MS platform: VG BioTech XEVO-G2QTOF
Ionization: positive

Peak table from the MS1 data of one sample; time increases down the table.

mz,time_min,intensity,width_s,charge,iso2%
159.965,2.95,3.7e2,2,-,-
199.990,2.96,4.1e2,1,-,-
180.051,2.96,3.8e2,1,-,-
283.175,2.96,6.8e2,2,-,-
328.238,2.97,3.5e2,1,-,-
169.979,2.98,4.9e2,1,-,-
156.967,2.98,4.8e2,2,-,-
112.019,2.98,5.6e2,1,-,-
89.508,2.99,4.4e2,4,-,-
263.140,2.99,6.2e2,1,-,-
169.981,2.99,3.6e2,1,-,-
98.513,3.00,3.6e2,1,-,-
154.991,3.01,4.0e2,1,-,-
263.144,3.01,3.8e2,2,-,-
158.004,3.02,6.7e2,5,-,-
199.992,3.02,3.5e2,1,-,-
89.507,3.02,4.2e2,1,-,-
171.994,3.03,5.3e2,5,-,-
279.134,3.04,4.7e2,2,-,-
96.962,3.04,4.4e2,1,-,-
341.089,3.05,3.4e2,2,-,-
169.977,3.05,5.9e2,1,-,-
171.994,3.05,5.0e2,3,-,-
116.072,3.05,5.1e2,5,-,-
111.985,3.06,3.8e2,1,-,-
199.989,3.06,4.6e2,2,-,-
159.963,3.06,3.4e2,4,-,-
169.979,3.07,4.1e2,1,-,-
184.113,3.07,3.6e2,1,-,-
234.099,3.08,6.4e2,3,-,-
154.991,3.08,3.4e2,2,-,-
169.976,3.08,3.8e2,1,-,-
467.078,3.08,4.9e2,1,1,-
184.118,3.09,5.7e2,1,-,-
467.074,3.10,4.5e2,1,-,-
171.994,3.10,4.8e2,3,-,-
112.019,3.10,5.3e2,3,-,-
253.114,3.10,4.5e2,1,-,-
169.977,3.11,4.7e2,1,-,-
130.161,3.11,4.8e2,1,-,-
169.979,3.12,4.3e2,0,-,-
169.977,3.12,4.5e2,2,-,-
502.994,3.15,8.5e2,2,1,-
239.049,3.15,4.1e2,2,-,-
287.139,3.15,6.1e2,3,-,-
498.171,3.15,4.6e2,2,-,-
259.125,3.15,4.1e2,3,-,-
279.095,3.16,3.7e2,1,-,-
189.048,3.16,6.1e2,1,-,-
368.105,3.16,4.1e2,3,-,-
504.989,3.16,3.7e2,3,-,-
502.988,3.16,8.0e2,1,-,-
156.968,3.18,3.5e2,1,-,-
327.203,3.18,5.5e2,2,-,-
112.019,3.19,6.2e2,2,-,-
154.992,3.19,4.0e2,1,-,-
89.507,3.20,4.7e2,3,-,-
219.102,3.20,5.1e2,2,-,-
171.150,3.20,3.5e2,1,-,-
156.966,3.21,4.3e2,1,-,-
116.071,3.21,6.0e2,3,-,-
208.060,3.21,4.2e2,1,-,-
159.965,3.21,3.7e2,2,-,-
199.988,3.21,4.1e2,2,-,-
184.986,3.23,3.8e2,1,-,-
422.025,3.23,3.5e2,1,-,-
158.003,3.23,5.5e2,4,-,-
440.149,3.23,4.1e2,2,-,-
158.947,3.23,3.9e2,1,-,-
96.962,3.24,3.5e2,1,-,-
89.507,3.25,5.5e2,3,-,-
188.072,3.26,3.9e2,1,-,-
96.963,3.26,4.9e2,1,-,-
199.989,3.26,5.0e2,2,-,-
184.987,3.28,4.0e2,1,-,-
89.509,3.28,4.7e2,1,-,-
89.506,3.30,5.1e2,1,-,-
154.992,3.30,4.3e2,4,-,-
130.009,3.30,3.6e2,1,-,-
158.004,3.31,4.9e2,3,-,-
279.086,3.31,3.8e2,2,-,-
171.994,3.31,7.7e2,0,-,-
159.963,3.31,4.6e2,1,-,-
207.059,3.32,4.2e2,2,-,-
184.986,3.32,3.9e2,3,-,-
199.989,3.33,4.4e2,2,-,-
171.994,3.33,5.4e2,2,-,-
177.056,3.33,3.6e2,1,-,-
154.989,3.34,4.0e2,1,-,-
113.964,3.34,5.4e2,4,-,-
137.988,3.34,3.8e2,1,-,-
303.133,3.35,4.0e2,2,-,-
409.111,3.35,4.3e2,2,-,-
386.123,3.36,5.3e2,1,-,-
89.509,3.36,6.0e2,1,-,-
154.991,3.36,4.0e2,1,-,-
98.513,3.36,3.7e2,1,-,-
175.039,3.36,3.5e2,2,-,-
440.040,3.37,6.3e2,2,1,-
96.961,3.37,5.2e2,1,-,-
